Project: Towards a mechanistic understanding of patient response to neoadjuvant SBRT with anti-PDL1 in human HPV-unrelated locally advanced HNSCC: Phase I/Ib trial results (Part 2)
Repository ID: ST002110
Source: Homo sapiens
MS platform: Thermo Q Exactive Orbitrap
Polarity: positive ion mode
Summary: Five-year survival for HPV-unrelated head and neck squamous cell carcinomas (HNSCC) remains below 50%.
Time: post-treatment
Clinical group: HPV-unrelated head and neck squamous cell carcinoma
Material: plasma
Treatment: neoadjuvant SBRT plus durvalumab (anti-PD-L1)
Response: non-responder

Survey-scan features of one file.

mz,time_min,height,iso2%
125.107,3.67,3.1e3,-
238.004,3.67,2.8e3,-
151.123,3.67,2.4e3,-
438.379,3.67,2.4e3,-
197.103,3.67,2.4e3,-
215.125,3.67,2.1e3,-
177.113,3.67,2.0e3,-
149.095,3.67,2.0e3,-
141.066,3.67,2.0e3,-
222.052,3.67,2.0e3,-
129.066,3.67,1.9e3,-
102.055,3.67,1.9e3,-
661.435,3.67,1.9e3,-
188.978,3.67,1.7e3,-
230.005,3.67,1.5e3,-
815.693,3.67,1.5e3,-
281.164,3.68,1.4e4,-
658.239,3.68,2.4e3,-
706.537,3.68,2.4e3,-
820.581,3.68,2.2e3,-
863.512,3.68,2.2e3,-
102.068,3.68,2.1e3,-
187.126,3.68,1.6e3,-
777.232,3.68,8.4e3,-
776.232,3.68,7.2e3,-
796.076,3.68,3.4e3,-
137.116,3.68,2.2e3,-
787.665,3.68,1.8e3,-
130.095,3.69,4.6e3,-
836.667,3.69,1.9e3,-
618.478,3.70,2.7e3,-
453.333,3.71,2.8e3,-
842.522,3.71,1.9e3,-
820.075,3.71,1.6e3,-
585.270,3.72,5.3e4,-
629.234,3.72,1.4e4,-
838.509,3.72,1.4e4,-
584.262,3.72,1.0e4,-
236.998,3.72,9.7e3,-
759.222,3.72,5.3e3,-
299.139,3.72,5.0e3,-
758.221,3.72,4.5e3,-
890.539,3.72,4.1e3,-
258.817,3.72,3.2e3,-
82.945,3.73,1.3e5,-
121.974,3.73,1.1e5,-
138.906,3.73,3.6e4,-
123.971,3.73,3.0e4,-
140.904,3.73,2.2e4,-
231.928,3.73,2.1e4,-
185.115,3.73,1.6e4,-
179.933,3.73,1.4e4,-
306.819,3.73,1.3e4,-
181.930,3.73,1.1e4,-
308.816,3.73,9.9e3,-
98.919,3.73,9.3e3,-
122.924,3.73,7.5e3,-
256.820,3.73,6.9e3,-
200.859,3.73,6.8e3,-
163.001,3.73,6.5e3,-
254.823,3.73,5.7e3,-
112.896,3.73,4.9e3,-
862.509,3.73,4.7e3,-
189.962,3.73,4.6e3,-
261.131,3.73,3.9e3,-
199.180,3.73,3.7e3,-
332.839,3.73,3.6e3,-
192.138,3.73,3.5e3,-
225.881,3.73,3.4e3,-
431.351,3.73,3.0e3,-
314.779,3.73,2.3e3,-
80.948,3.74,3.8e5,-
74.096,3.74,2.7e5,-
89.068,3.74,1.7e5,-
148.935,3.74,3.7e4,-
96.922,3.74,3.0e4,-
206.894,3.74,2.4e4,-
88.076,3.74,2.3e4,-
208.891,3.74,1.7e4,-
165.925,3.74,1.5e4,-
196.865,3.74,1.5e4,-
198.862,3.74,1.4e4,-
118.122,3.74,1.3e4,-
130.159,3.74,1.3e4,-
150.932,3.74,1.1e4,-
111.092,3.74,8.6e3,-
79.990,3.74,6.9e3,-
248.860,3.74,6.3e3,-
141.102,3.74,6.1e3,-
276.878,3.74,5.7e3,-
250.177,3.74,5.2e3,-
123.091,3.74,5.1e3,-
132.987,3.74,5.1e3,-
278.824,3.74,4.9e3,-
90.091,3.74,4.8e3,-
223.884,3.74,4.5e3,-
143.154,3.74,3.9e3,-
112.112,3.74,3.7e3,-
115.086,3.74,3.4e3,-
210.888,3.74,2.9e3,-
139.123,3.74,2.8e3,-
115.123,3.74,2.4e3,-
130.097,3.74,2.0e3,-
105.953,3.74,1.9e5,-
88.112,3.74,1.2e5,-
247.166,3.74,5.8e4,-
171.185,3.74,3.8e4,-
86.096,3.74,3.7e4,-
158.998,3.74,2.2e4,-
194.117,3.74,1.2e4,-
116.143,3.74,9.6e3,-
274.881,3.74,8.5e3,-
171.943,3.74,8.4e3,-
116.107,3.74,7.5e3,-
137.096,3.74,6.4e3,-
154.880,3.74,3.9e3,-
137.107,3.74,3.2e3,-
200.949,3.74,3.0e3,-
73.076,3.74,2.8e3,-
90.977,3.75,3.8e5,-
226.951,3.75,1.7e5,-
158.964,3.75,1.6e5,-
153.139,3.75,1.3e5,-
69.045,3.75,1.1e5,-
216.922,3.75,1.1e5,-
132.003,3.75,9.8e4,-
150.128,3.75,7.8e4,-
107.967,3.75,7.6e4,-
162.907,3.75,5.9e4,-
203.933,3.75,5.6e4,-
311.126,3.75,4.8e4,-
122.096,3.75,3.8e4,-
148.993,3.75,3.2e4,-
136.112,3.75,2.3e4,-
128.143,3.75,2.0e4,-
176.143,3.75,1.4e4,-
243.941,3.75,1.4e4,-
123.964,3.75,1.3e4,-
326.876,3.75,1.1e4,-
160.996,3.75,9.9e3,-
165.113,3.75,9.8e3,-
369.084,3.75,8.6e3,-
135.003,3.75,7.5e3,-
116.082,3.75,6.6e3,-
248.056,3.75,6.4e3,-
138.102,3.75,4.6e3,-
163.907,3.75,4.6e3,-
342.868,3.75,3.9e3,-
258.980,3.75,3.2e3,-
780.551,3.76,2.2e5,-
100.112,3.76,1.3e5,-
304.299,3.76,9.1e4,-
230.248,3.76,8.4e4,-
804.551,3.76,7.3e4,-
140.068,3.76,7.3e4,-
806.566,3.76,7.0e4,-
832.582,3.76,6.9e4,-
568.337,3.76,5.0e4,-
332.331,3.76,4.9e4,-
173.201,3.76,4.2e4,-
725.556,3.76,3.9e4,-
830.567,3.76,3.0e4,-
284.331,3.76,2.9e4,-
194.154,3.76,2.1e4,-
848.537,3.76,2.0e4,-
256.299,3.76,2.0e4,-
610.308,3.76,1.4e4,-
94.065,3.76,1.4e4,-
754.535,3.76,1.4e4,-
504.305,3.76,1.3e4,-
104.107,3.77,3.0e4,-
153.033,3.78,5.2e4,-
133.033,3.79,3.3e5,-
114.558,3.79,3.7e5,-
336.909,3.79,3.1e5,-
180.044,3.79,2.9e5,-
338.907,3.79,2.1e5,-
94.547,3.79,2.0e5,-
340.905,3.79,1.9e5,-
315.929,3.79,1.6e5,-
219.032,3.79,1.2e5,-
332.875,3.79,9.8e4,-
224.987,3.80,4.1e5,-
301.641,3.80,3.5e5,-
94.545,3.80,3.4e5,-
137.998,3.80,3.3e5,-
204.020,3.80,3.2e5,-
279.646,3.80,2.6e5,-
811.603,3.80,2.3e5,-
95.003,3.80,2.1e5,-
341.923,3.80,2.1e5,-
339.907,3.80,2.0e5,-
103.011,3.80,2.0e5,-
287.134,3.80,1.9e5,-
808.584,3.80,1.9e5,-
104.030,3.80,1.8e5,-
408.747,3.80,1.7e5,-
291.629,3.80,1.7e5,-
104.955,3.80,1.6e5,-
732.553,3.80,1.5e5,-
